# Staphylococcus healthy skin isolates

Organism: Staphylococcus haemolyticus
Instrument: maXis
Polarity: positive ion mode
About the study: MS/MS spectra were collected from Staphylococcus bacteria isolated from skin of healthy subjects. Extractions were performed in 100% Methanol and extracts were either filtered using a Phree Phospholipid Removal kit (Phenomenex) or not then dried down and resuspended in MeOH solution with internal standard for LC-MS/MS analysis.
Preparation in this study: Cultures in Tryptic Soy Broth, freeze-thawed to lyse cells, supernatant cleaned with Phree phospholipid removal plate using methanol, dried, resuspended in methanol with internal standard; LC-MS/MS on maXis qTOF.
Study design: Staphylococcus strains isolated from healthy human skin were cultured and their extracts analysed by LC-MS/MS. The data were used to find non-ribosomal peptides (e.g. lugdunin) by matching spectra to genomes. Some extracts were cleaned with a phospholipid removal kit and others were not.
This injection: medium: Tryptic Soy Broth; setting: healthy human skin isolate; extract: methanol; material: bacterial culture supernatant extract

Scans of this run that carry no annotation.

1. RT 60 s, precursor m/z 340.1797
Ion m/z,Relative %
101.074,2.9
110.069,17.1
130.053,3.8
147.078,20.5
148.058,3.3
148.078,3.7
155.092,7.9
175.087,3.6
188.064,3.4
226.122,4.2
227.103,20.7
235.115,3.2
244.084,4.9
244.128,100.0
245.130,10.9
248.121,2.6
249.097,15.1
254.150,2.7
260.113,4.3
266.124,34.2
271.178,2.8
288.108,9.4
299.176,4.4
305.136,16.0
306.101,2.8
323.147,23.2
324.152,3.6
340.175,4.2

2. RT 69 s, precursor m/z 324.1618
Ion m/z,Relative %
98.058,9.0
112.084,6.7
120.073,7.6
130.120,8.1
155.082,7.1
159.076,6.6
174.129,15.2
180.071,6.0
183.154,18.7
187.099,6.7
200.153,6.5
205.082,7.6
219.154,10.0
226.133,8.0
227.112,15.5
229.120,6.1
229.155,53.6
244.136,12.1
254.124,7.1
255.111,6.5
263.145,6.0
265.115,7.8
269.167,6.7
271.145,7.8
272.133,100.0
283.131,7.0
301.158,19.2
302.162,6.3

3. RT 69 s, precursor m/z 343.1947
Ion m/z,Relative %
110.068,13.2
116.071,19.8
129.100,19.2
130.082,10.9
147.078,10.5
147.113,12.0
183.115,12.9
184.113,12.7
199.109,14.2
211.141,13.3
212.106,13.7
215.123,11.7
227.099,11.1
229.148,25.5
244.125,31.8
244.167,26.8
245.106,10.8
245.125,15.4
246.136,10.5
262.138,13.4
309.141,14.9
325.181,18.8
326.163,24.2
327.174,12.7
341.183,16.3
341.197,17.2
341.224,16.5
343.197,100.0

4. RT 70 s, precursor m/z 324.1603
Ion m/z,Relative %
98.024,7.1
110.072,8.1
120.077,7.6
167.095,9.7
174.103,7.6
175.098,8.3
179.082,6.5
181.095,7.5
183.150,25.0
184.101,6.9
200.150,11.0
207.114,8.5
210.087,6.8
211.124,7.1
219.141,9.3
229.156,22.6
231.116,6.8
244.149,7.5
254.122,10.0
271.145,9.7
272.136,100.0
273.140,22.6
301.157,16.5
306.115,9.4
306.150,7.0
313.204,8.8
314.139,6.8
321.109,8.2

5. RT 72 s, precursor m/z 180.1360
Ion m/z,Relative %
84.077,67.2
86.094,100.0
105.067,41.6
109.079,62.0
129.101,44.2
137.108,29.2
147.118,46.9
163.065,44.2

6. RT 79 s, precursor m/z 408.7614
Ion m/z,Relative %
86.095,17.2
129.104,19.7
199.075,5.8
199.148,7.2
199.179,33.5
203.101,8.7
205.096,11.5
211.142,6.6
212.136,7.9
213.124,100.0
217.081,11.7
227.175,22.3
228.165,6.3
236.111,5.7
244.095,5.7
253.144,6.1
257.195,10.1
258.178,6.4
263.110,6.3
275.208,26.0
277.159,6.1
293.114,9.3
295.182,5.8
325.128,5.7
330.158,17.8
406.220,6.8
407.177,9.0
408.759,32.0

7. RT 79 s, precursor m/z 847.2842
Ion m/z,Relative %
165.109,10.5
230.113,21.9
241.081,7.5
244.127,29.8
258.106,10.6
276.128,20.0
310.109,13.9
328.120,26.2
345.150,6.2
411.159,6.7
426.090,9.7
428.250,9.2
439.147,9.6
444.247,17.9
474.192,17.3
475.197,10.9
545.295,6.5
582.329,15.1
583.331,12.4
584.228,7.1
588.310,10.9
603.231,7.4
679.342,6.6
731.308,9.2
749.316,14.6
807.990,27.0
809.003,7.2
847.284,100.0

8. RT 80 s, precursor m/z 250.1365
Ion m/z,Relative %
102.055,8.4
103.050,8.7
110.069,9.5
120.081,100.0
121.087,7.9
129.102,8.3
137.078,6.6
141.085,6.6
146.064,9.4
156.076,47.5
157.073,7.2
158.063,7.4
165.054,6.8
167.082,6.5
175.114,7.1
183.154,9.5
187.057,7.2
195.142,7.6
196.155,9.4
199.178,7.7
209.098,6.5
213.139,8.1
219.102,6.6
219.146,23.7
228.109,7.5
235.115,25.7
247.138,7.5
248.157,7.5

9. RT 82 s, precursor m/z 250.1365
Ion m/z,Relative %
86.093,4.7
104.056,25.4
110.052,6.1
110.071,14.9
119.078,5.0
120.061,7.2
120.081,100.0
121.082,19.1
155.072,5.7
156.077,62.9
163.127,6.9
166.063,8.8
175.127,5.8
192.992,6.0
199.189,5.1
204.111,5.6
205.140,7.0
212.104,6.4
213.160,5.9
219.152,45.4
220.129,5.3
220.155,12.6
223.154,5.8
231.102,5.1
232.066,5.4
235.066,4.8
235.120,18.8
247.148,15.6

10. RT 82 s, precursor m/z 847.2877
Ion m/z,Relative %
147.077,11.7
227.105,12.7
229.154,17.1
230.117,31.1
231.107,12.1
244.130,79.6
245.070,12.0
245.135,11.3
259.109,19.7
276.146,18.3
310.098,30.0
328.110,24.0
402.236,32.6
403.231,21.0
414.232,19.0
428.247,23.8
429.247,15.6
442.264,29.2
444.247,49.2
445.238,11.8
456.173,11.3
474.191,37.6
499.282,11.0
572.138,10.4
749.317,13.5
807.933,13.9
807.998,77.7
847.284,100.0

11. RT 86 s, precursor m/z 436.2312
Ion m/z,Relative %
110.072,4.2
147.077,2.4
173.093,2.3
185.162,2.7
192.071,2.2
203.067,3.7
203.103,23.4
204.110,3.7
211.137,2.3
217.117,3.4
226.122,3.0
227.104,2.1
228.097,3.1
230.115,22.1
231.116,4.0
242.148,2.3
244.128,100.0
245.133,8.2
247.134,2.1
266.122,2.5
323.150,3.3
408.231,2.2
419.189,2.2
428.259,9.9
429.249,2.5
434.185,3.5
434.242,3.8

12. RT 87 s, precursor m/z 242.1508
Ion m/z,Relative %
102.057,4.4
110.067,4.8
124.070,5.2
129.063,9.4
129.106,6.2
130.047,5.2
134.103,5.5
147.105,4.9
155.123,4.5
156.076,7.3
178.132,9.7
179.113,6.8
181.051,5.0
190.077,4.9
194.107,6.6
194.133,5.5
195.071,4.6
197.125,42.6
198.130,7.3
207.105,5.0
215.138,17.2
224.083,6.0
225.059,4.3
225.123,100.0
226.108,7.7
229.157,8.1
240.132,4.3
242.153,78.1

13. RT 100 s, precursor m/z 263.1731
Ion m/z,Relative %
86.096,22.3
98.060,4.2
120.080,16.0
126.051,6.4
129.101,5.1
130.064,4.3
147.112,12.3
156.072,4.3
157.083,7.2
157.103,5.2
157.134,100.0
158.140,14.5
171.114,8.0
175.087,6.3
185.129,57.6
186.131,6.1
188.072,15.9
195.115,4.6
203.089,9.9
205.100,4.3
213.124,7.8
226.155,7.6
244.120,5.6
244.164,80.6
245.093,40.1
245.166,12.7
246.093,5.5
253.160,4.3

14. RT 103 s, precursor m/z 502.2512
Ion m/z,Relative %
187.107,100.0
199.077,6.5
199.107,17.1
203.100,7.9
225.121,6.7
226.117,11.9
227.104,31.3
229.118,11.7
240.135,7.0
242.148,14.1
244.092,8.0
244.129,25.4
245.135,6.1
261.148,6.1
262.118,10.8
288.122,7.8
298.137,5.5
301.151,16.0
316.151,8.6
331.154,13.0
344.183,97.5
345.185,13.0
373.137,6.6
385.174,7.2
484.245,8.2
500.210,6.6
500.268,27.0
502.254,84.9

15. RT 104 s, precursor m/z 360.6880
Ion m/z,Relative %
84.079,14.7
104.054,11.7
110.071,39.8
116.073,100.0
129.102,46.4
158.106,11.1
166.062,21.9
176.117,27.2
181.053,12.0
185.092,10.7
199.104,12.1
199.182,45.6
215.142,14.1
221.136,14.0
226.121,42.2
227.081,11.0
227.177,57.8
235.120,23.0
244.130,25.6
247.103,14.1
247.128,21.8
251.156,15.1
252.147,10.6
327.164,12.5
355.157,12.4
358.195,12.0
359.187,23.0
360.687,88.0

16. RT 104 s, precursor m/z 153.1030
Ion m/z,Relative %
95.054,6.4
107.039,6.7
123.088,11.2
135.038,6.0
135.090,19.0
153.105,100.0

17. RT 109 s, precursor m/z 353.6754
Ion m/z,Relative %
84.081,7.8
104.052,10.0
110.072,5.9
120.081,7.0
127.086,59.6
128.091,8.4
129.103,16.0
130.090,10.7
147.112,34.7
175.089,100.0
176.092,11.4
177.088,8.0
188.073,6.5
199.073,7.3
201.122,7.9
203.085,60.6
204.089,9.5
227.063,9.1
233.098,7.4
235.094,4.7
242.181,4.8
244.166,5.4
245.077,25.6
260.196,62.1
261.089,10.2
261.202,11.2
318.153,7.5
353.677,33.5

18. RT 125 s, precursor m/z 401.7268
Ion m/z,Relative %
86.096,16.3
129.102,14.6
147.074,10.9
169.099,7.2
173.093,10.6
175.089,9.7
181.097,10.9
183.112,8.1
183.148,15.1
187.106,14.1
189.118,8.5
197.130,18.4
200.139,8.1
203.102,9.1
213.161,8.2
215.140,9.9
217.118,32.2
225.124,12.0
226.122,11.4
227.095,8.1
229.094,11.0
243.130,8.6
244.131,100.0
244.167,7.7
245.129,11.1
246.142,7.0
299.210,11.9
401.726,8.8

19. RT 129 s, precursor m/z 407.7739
Ion m/z,Relative %
86.096,17.4
110.071,14.1
120.081,17.0
129.104,43.0
136.076,13.6
165.058,11.7
173.090,12.7
185.166,38.3
201.124,100.0
213.125,44.0
213.159,15.3
215.104,9.0
229.119,66.5
230.137,11.4
233.162,25.3
244.132,12.9
245.119,9.7
261.160,34.3
275.207,26.6
294.163,10.9
304.168,12.0
323.197,35.7
324.199,11.0
328.188,24.8
371.221,30.4
389.234,30.6
406.214,13.2
407.776,52.0

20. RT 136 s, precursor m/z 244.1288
Ion m/z,Relative %
115.084,66.1
120.087,18.5
130.050,100.0
132.110,60.0
147.077,50.7
152.100,83.1
167.082,56.9
184.094,75.4
190.132,70.7
197.131,76.9
199.011,20.0
215.126,76.9
217.136,56.9
219.157,87.6
226.149,67.7
227.918,41.5
240.155,60.0
242.185,50.7

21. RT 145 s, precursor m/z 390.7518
Ion m/z,Relative %
86.094,3.1
128.106,2.5
129.104,5.9
147.076,9.7
181.133,2.9
183.150,9.8
185.169,5.5
188.129,3.0
189.127,3.4
197.131,4.1
197.161,9.1
211.146,3.8
213.158,4.5
226.114,4.9
226.156,2.9
227.105,5.1
228.166,3.1
244.130,100.0
245.131,10.4
273.139,3.3
306.215,2.4
313.269,2.4
323.251,3.8
324.234,3.2
330.202,6.4
341.256,18.6
389.193,2.7
389.230,3.0

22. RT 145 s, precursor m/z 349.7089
Ion m/z,Relative %
102.050,4.9
120.064,11.1
143.118,88.2
144.120,7.2
171.113,100.0
171.153,5.9
172.116,11.1
183.150,66.2
184.153,5.0
185.161,3.7
199.111,15.0
199.143,3.9
211.145,37.3
212.145,7.6
215.140,12.9
217.119,80.6
218.122,9.4
229.162,3.9
244.127,4.8
256.128,5.0
256.156,5.1
266.187,4.0
268.164,8.4
294.180,5.5
300.161,4.2
312.191,51.5
313.195,11.7
318.167,22.9

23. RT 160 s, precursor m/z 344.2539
Ion m/z,Relative %
84.083,9.6
101.105,9.6
110.066,10.0
116.053,12.6
116.074,41.1
129.100,10.1
132.105,12.6
136.074,10.1
175.108,9.8
185.167,68.2
186.170,27.8
194.103,9.8
199.181,48.4
213.157,100.0
214.156,12.9
217.135,13.1
226.119,12.4
227.154,19.8
227.180,15.2
229.146,24.0
230.142,10.3
231.176,33.9
244.165,14.5
245.185,30.4
299.245,12.8
327.239,13.5
342.168,21.7
342.235,17.7

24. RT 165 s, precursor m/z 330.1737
Ion m/z,Relative %
84.047,3.0
102.050,6.6
116.069,12.6
120.052,3.0
120.083,6.7
143.118,9.3
144.126,3.3
148.063,22.5
167.120,3.4
169.096,8.5
169.131,4.8
171.110,24.5
172.115,3.4
174.123,3.1
185.173,3.4
186.156,4.0
197.126,4.9
213.159,5.2
217.134,32.3
218.098,3.2
218.137,5.4
227.102,13.6
245.115,100.0
246.115,8.3
251.129,3.6
268.163,12.9
316.170,6.2
328.224,5.3

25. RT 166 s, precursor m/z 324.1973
Ion m/z,Relative %
86.095,2.7
106.048,3.8
110.073,7.1
116.070,100.0
117.076,4.2
120.082,4.4
138.066,2.6
166.062,7.7
181.108,10.8
182.112,2.7
183.141,4.5
185.164,7.1
192.076,11.5
199.149,3.1
209.105,40.9
210.104,4.3
213.139,2.9
229.159,6.3
233.142,6.3
244.127,13.7
251.148,3.3
261.129,8.9
262.134,3.5
279.146,7.2
294.185,5.5
304.181,3.1
310.215,3.7
322.186,36.5

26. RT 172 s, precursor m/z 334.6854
Ion m/z,Relative %
86.098,10.0
87.102,3.6
88.040,4.2
116.077,4.1
120.081,5.2
132.103,4.1
156.102,9.5
167.082,13.7
183.150,6.5
184.106,7.9
195.084,5.0
201.124,100.0
202.126,13.5
203.134,4.4
205.100,3.7
212.104,41.1
213.108,4.4
229.122,19.8
229.156,46.1
230.155,10.3
231.156,3.7
233.146,4.6
233.169,4.5
234.159,4.8
244.129,4.5
261.158,6.0
309.149,8.4
326.166,5.2

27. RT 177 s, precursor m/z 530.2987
Ion m/z,Relative %
116.069,2.8
120.081,4.8
127.085,2.9
155.079,3.1
169.133,5.3
213.123,3.2
215.140,8.9
217.134,8.8
227.115,3.2
229.112,3.5
229.155,48.5
230.110,2.4
230.152,3.1
243.129,2.9
244.127,4.1
245.126,7.4
269.151,3.2
286.177,13.7
287.178,5.8
302.150,5.0
341.184,2.5
359.178,2.5
383.223,7.1
453.255,2.5
528.265,2.8
528.324,2.5
528.355,2.6
530.296,100.0

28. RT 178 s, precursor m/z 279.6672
Ion m/z,Relative %
93.055,3.0
98.050,3.5
103.054,3.4
107.045,2.7
120.082,100.0
121.082,8.4
126.049,4.3
127.051,3.1
144.084,2.9
166.086,56.9
167.087,14.7
167.115,8.7
169.068,2.7
169.112,5.6
169.132,8.8
170.139,6.2
171.149,45.9
172.153,11.8
180.100,2.6
182.120,13.6
183.131,4.6
195.130,3.4
196.141,3.2
197.129,15.8
199.143,50.5
263.142,31.8
264.141,4.9
268.205,3.1

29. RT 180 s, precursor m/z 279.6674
Ion m/z,Relative %
86.095,3.2
103.051,4.6
114.048,3.2
116.071,4.7
120.081,100.0
121.085,9.9
126.055,11.1
129.101,3.5
166.061,8.2
166.085,47.0
167.088,5.8
167.121,12.1
169.133,7.2
171.148,51.7
180.104,10.3
182.116,11.6
183.095,4.0
183.136,3.2
195.110,8.3
196.116,6.2
197.091,3.3
197.126,11.6
198.133,6.5
199.099,5.3
199.145,76.1
200.151,15.6
263.140,29.3
266.189,3.2

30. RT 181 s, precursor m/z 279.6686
Ion m/z,Relative %
86.100,7.1
107.050,4.8
117.068,7.1
120.081,81.0
121.086,11.5
126.053,3.8
166.054,6.1
166.086,61.3
167.101,12.7
169.132,12.3
171.149,78.3
172.142,5.9
180.100,9.6
182.077,5.4
182.118,17.8
189.106,4.4
197.129,26.8
199.117,13.2
199.142,100.0
200.116,8.9
200.141,12.3
200.226,3.4
235.161,6.3
263.139,17.0
264.125,4.4
267.185,8.7
278.058,6.3
278.111,6.3

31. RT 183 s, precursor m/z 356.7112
Ion m/z,Relative %
114.094,4.7
116.045,6.4
116.073,29.9
166.095,6.3
171.077,5.0
183.125,9.9
184.151,5.1
191.131,6.3
195.119,6.7
197.107,5.2
199.167,9.6
199.183,7.0
205.103,5.2
217.134,4.6
227.174,12.6
229.155,100.0
230.161,14.8
240.143,16.1
241.153,11.1
245.176,8.5
251.119,6.6
256.127,4.6
269.099,5.6
336.215,6.0
337.190,5.3
338.170,4.7
346.203,4.8
355.164,8.1

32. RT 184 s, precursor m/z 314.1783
Ion m/z,Relative %
86.096,24.8
116.075,12.4
120.083,17.9
127.086,6.4
132.099,6.9
155.086,10.6
166.084,6.3
173.082,5.9
183.145,6.4
215.118,7.2
217.083,10.4
217.134,78.8
218.140,16.9
229.158,22.9
230.141,7.1
233.099,8.7
245.070,7.0
245.130,100.0
246.112,13.9
246.138,20.5
249.132,6.5
252.135,18.5
252.181,6.8
257.127,8.7
265.135,9.1
286.163,6.4
302.148,18.8
305.682,6.3

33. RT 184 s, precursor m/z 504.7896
Ion m/z,Relative %
116.069,4.6
120.079,2.7
197.125,4.1
204.139,6.5
213.090,6.0
214.090,2.8
215.134,10.2
226.121,8.4
227.116,4.1
229.098,2.8
229.156,83.1
230.114,100.0
230.157,9.7
231.116,10.5
245.120,3.1
251.124,5.4
261.157,5.2
263.141,5.1
279.120,2.7
325.188,6.8
329.186,3.3
337.150,2.7
339.194,4.5
356.216,3.4
371.199,3.3
438.273,5.0
468.248,4.9
503.284,12.2

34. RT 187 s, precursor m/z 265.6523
Ion m/z,Relative %
86.096,100.0
115.084,19.1
120.080,66.1
127.087,93.3
128.092,14.2
132.098,10.1
155.083,88.4
156.085,22.9
173.119,10.1
176.107,17.1
183.135,16.5
184.134,11.6
195.095,11.0
201.046,14.2
217.097,4.3
217.135,19.4
227.129,12.2
229.153,63.8
233.071,13.9
239.176,13.9
245.133,35.1
246.065,11.3
252.117,26.4
256.108,20.3
256.143,38.0
257.152,16.2
261.166,10.4
263.143,8.7

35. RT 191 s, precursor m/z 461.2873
Ion m/z,Relative %
106.050,6.7
110.066,7.2
183.147,14.9
185.127,7.2
195.108,9.1
205.103,11.8
205.120,11.4
214.129,9.9
217.130,7.9
218.146,6.7
219.137,6.4
223.150,14.3
227.121,7.0
228.171,6.7
229.110,8.6
229.155,100.0
230.156,17.6
231.115,8.8
244.125,9.1
245.121,17.5
246.131,7.8
251.150,28.8
264.142,6.8
282.129,7.6
284.152,6.8
296.205,7.7
459.265,11.8
461.283,46.7

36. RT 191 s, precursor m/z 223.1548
Ion m/z,Relative %
181.075,71.1
182.088,100.0
207.105,66.7

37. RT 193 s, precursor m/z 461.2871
Ion m/z,Relative %
86.102,11.9
98.026,11.8
102.057,25.3
106.052,21.1
140.076,12.3
155.089,11.4
164.091,12.3
186.094,11.8
203.124,11.8
205.101,17.0
207.147,11.9
217.135,18.9
218.127,24.7
222.074,10.9
226.087,12.1
229.151,100.0
231.112,27.9
232.166,13.0
245.106,15.3
245.130,20.3
252.130,17.7
273.166,12.3
307.174,12.6
350.174,11.8
428.211,15.4
459.225,11.2
459.261,18.2
461.288,28.6

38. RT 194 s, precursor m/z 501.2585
Ion m/z,Relative %
115.086,2.9
120.082,2.6
133.061,2.6
173.129,7.5
183.148,7.8
201.122,4.5
211.139,3.6
213.085,8.6
215.140,14.9
216.140,2.3
217.136,4.6
226.119,8.0
229.153,2.3
230.113,100.0
231.117,10.8
233.130,4.2
240.170,3.3
243.102,3.4
245.121,4.9
246.124,3.0
252.136,5.1
261.127,4.3
337.223,4.8
340.152,3.0
341.164,2.5
399.205,2.4
408.185,2.3
453.244,4.1

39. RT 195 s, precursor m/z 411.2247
Ion m/z,Relative %
116.071,58.3
136.084,15.1
169.133,100.0
170.144,15.9
171.148,18.7
181.127,18.9
190.124,19.8
195.115,20.8
197.128,37.6
199.151,20.0
201.120,28.2
213.118,22.8
227.093,15.5
229.158,58.9
241.079,35.3
242.088,16.4
244.126,20.8
245.127,44.8
272.161,64.3
275.158,14.8
297.192,24.1
308.192,25.2
310.195,20.8
324.149,14.6
338.129,20.8
380.190,36.5
385.239,25.6
409.206,14.4

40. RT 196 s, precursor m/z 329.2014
Ion m/z,Relative %
86.098,7.5
91.055,8.0
116.073,16.1
120.082,36.6
121.084,12.5
166.086,53.0
167.055,10.1
169.131,17.7
170.137,9.9
171.150,87.2
172.150,12.7
195.120,11.6
197.130,28.6
198.126,7.6
199.144,100.0
200.089,9.9
200.144,21.4
213.155,8.8
263.138,76.4
264.152,7.6
269.104,7.6
296.196,46.0
297.196,11.4
298.219,19.4
299.181,8.0
299.216,15.8
324.189,43.4
327.156,15.3

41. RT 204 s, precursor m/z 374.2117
Ion m/z,Relative %
96.083,9.9
116.073,24.7
124.111,7.9
125.103,7.3
167.117,28.1
168.077,12.3
181.137,12.4
188.063,9.3
197.131,8.6
209.131,42.7
211.116,9.4
213.122,91.8
229.144,17.6
232.155,7.3
233.094,8.6
257.126,9.3
263.140,9.9
265.111,7.8
281.159,14.4
302.151,9.4
307.167,9.0
308.181,8.1
312.237,8.3
326.210,100.0
327.219,21.0
328.232,7.8
372.658,8.9
374.209,23.0

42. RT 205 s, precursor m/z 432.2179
Ion m/z,Relative %
116.072,21.8
117.071,10.0
118.080,7.3
120.080,100.0
121.089,9.1
157.067,6.6
166.067,12.2
169.100,16.7
182.076,10.9
185.165,10.5
197.129,15.1
200.120,7.1
212.073,7.1
217.081,8.7
223.109,21.4
224.099,6.3
226.116,6.6
227.078,12.9
227.102,24.5
229.154,55.3
244.131,14.3
263.136,10.5
298.139,7.4
316.166,19.4
326.166,7.5
397.210,7.9
422.224,7.1
430.259,6.5

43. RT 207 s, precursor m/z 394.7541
Ion m/z,Relative %
110.072,8.3
116.072,18.0
165.061,4.4
166.061,10.4
166.089,5.8
171.116,4.4
178.137,7.8
183.152,9.1
202.134,6.2
209.140,6.8
211.140,12.0
216.141,5.8
220.103,7.0
229.153,100.0
230.154,4.8
231.161,5.6
233.129,6.7
237.131,28.5
245.128,8.1
247.140,5.2
281.153,5.9
287.185,4.7
329.195,4.5
332.207,5.6
348.195,5.8
350.218,27.4
351.221,8.8
376.192,16.6

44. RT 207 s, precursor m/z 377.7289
Ion m/z,Relative %
116.070,35.0
120.081,10.1
168.946,7.9
169.130,16.2
171.113,9.4
195.151,12.5
197.129,38.7
209.173,7.7
217.134,10.9
218.129,10.2
226.175,12.6
229.155,100.0
230.161,7.1
237.158,10.9
245.129,10.6
263.135,19.1
282.189,24.2
290.139,27.2
291.145,9.1
294.152,6.9
295.181,9.8
296.195,38.4
343.214,7.0
360.193,24.4
361.191,6.9
367.283,13.6
369.199,8.0
376.123,7.3

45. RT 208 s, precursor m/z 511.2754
Ion m/z,Relative %
116.072,28.9
117.075,5.0
171.149,15.2
195.114,5.0
199.143,21.2
209.092,5.3
217.127,6.5
227.104,5.9
229.155,11.7
239.134,5.7
244.128,8.9
245.114,100.0
246.116,13.0
255.132,4.6
283.129,34.7
284.126,7.5
342.185,16.0
343.173,4.4
355.160,5.1
368.216,7.1
373.167,5.1
378.200,4.5
396.210,35.6
397.212,5.1
414.217,5.4
455.262,11.5
472.290,4.1
511.274,13.0

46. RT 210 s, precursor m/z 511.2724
Ion m/z,Relative %
116.069,11.7
120.079,9.6
171.148,9.1
181.097,9.8
199.143,7.1
217.128,10.9
227.106,14.7
229.154,17.0
230.115,8.1
230.160,6.8
231.124,7.6
235.113,6.4
244.129,18.8
245.113,100.0
246.115,7.4
263.139,10.2
283.129,18.1
341.188,8.2
342.183,17.1
343.185,7.3
358.203,11.8
368.219,8.7
396.212,26.9
403.741,6.5
414.208,6.7
455.271,6.5
472.284,7.3
486.281,8.0

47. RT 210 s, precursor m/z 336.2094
Ion m/z,Relative %
86.096,21.4
98.062,3.3
103.053,4.7
120.081,100.0
121.084,7.1
126.055,12.7
132.067,3.2
132.102,97.3
133.106,6.3
167.118,11.5
169.131,4.6
171.148,52.4
172.150,4.2
182.119,5.5
183.130,3.7
195.112,23.8
196.115,5.7
197.130,7.2
199.144,47.4
200.146,5.3
212.140,5.5
217.135,19.0
218.135,3.4
245.128,13.7
279.172,16.1
294.178,8.7
296.199,15.9
314.188,13.4

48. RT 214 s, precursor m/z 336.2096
Ion m/z,Relative %
86.097,29.8
91.052,8.5
120.081,73.9
121.085,13.7
130.067,11.0
132.102,83.7
148.056,6.9
167.120,20.4
171.148,100.0
195.113,29.7
197.126,14.3
199.144,90.0
214.157,6.4
217.135,33.5
218.135,10.0
234.126,8.4
244.130,11.1
245.127,12.9
263.136,6.7
279.148,7.3
279.175,8.1
280.194,6.4
294.188,12.8
296.197,27.0
301.195,12.2
311.216,7.6
314.185,29.2
334.127,6.4

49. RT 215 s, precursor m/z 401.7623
Ion m/z,Relative %
110.070,4.1
166.061,6.5
178.132,2.1
183.148,2.3
190.132,2.0
211.146,3.0
223.156,6.1
229.154,100.0
230.158,16.1
233.139,4.0
234.124,10.2
251.149,40.9
252.152,10.0
261.138,5.7
279.147,5.6
324.226,2.5
364.184,3.4
364.236,27.4
365.232,3.6
376.197,12.9
377.198,3.9

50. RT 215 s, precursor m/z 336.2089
Ion m/z,Relative %
86.100,22.7
98.060,7.7
116.073,7.6
120.081,100.0
125.998,5.9
126.064,6.6
128.045,7.3
132.102,38.0
144.078,5.9
158.097,7.1
169.136,5.8
171.148,39.5
172.139,8.3
195.106,21.2
197.123,6.1
199.146,61.7
213.160,10.0
217.137,22.8
218.134,9.1
225.122,6.3
245.127,15.3
259.145,6.2
279.172,11.3
294.124,6.0
294.176,6.4
296.192,9.6
314.182,24.5
324.199,9.7

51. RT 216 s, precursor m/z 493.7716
Ion m/z,Relative %
116.071,100.0
136.076,13.2
155.085,8.1
171.149,25.8
183.151,15.7
199.146,15.5
200.144,6.8
215.134,11.2
217.135,25.2
229.155,54.1
230.157,7.9
235.144,31.6
236.141,8.8
244.126,7.7
245.131,24.4
252.132,13.5
263.138,33.5
264.143,13.0
286.179,8.0
318.142,7.3
337.224,16.4
362.210,11.1
365.218,15.0
383.229,24.2
384.232,10.0
399.196,11.3
480.296,10.6
491.232,9.4
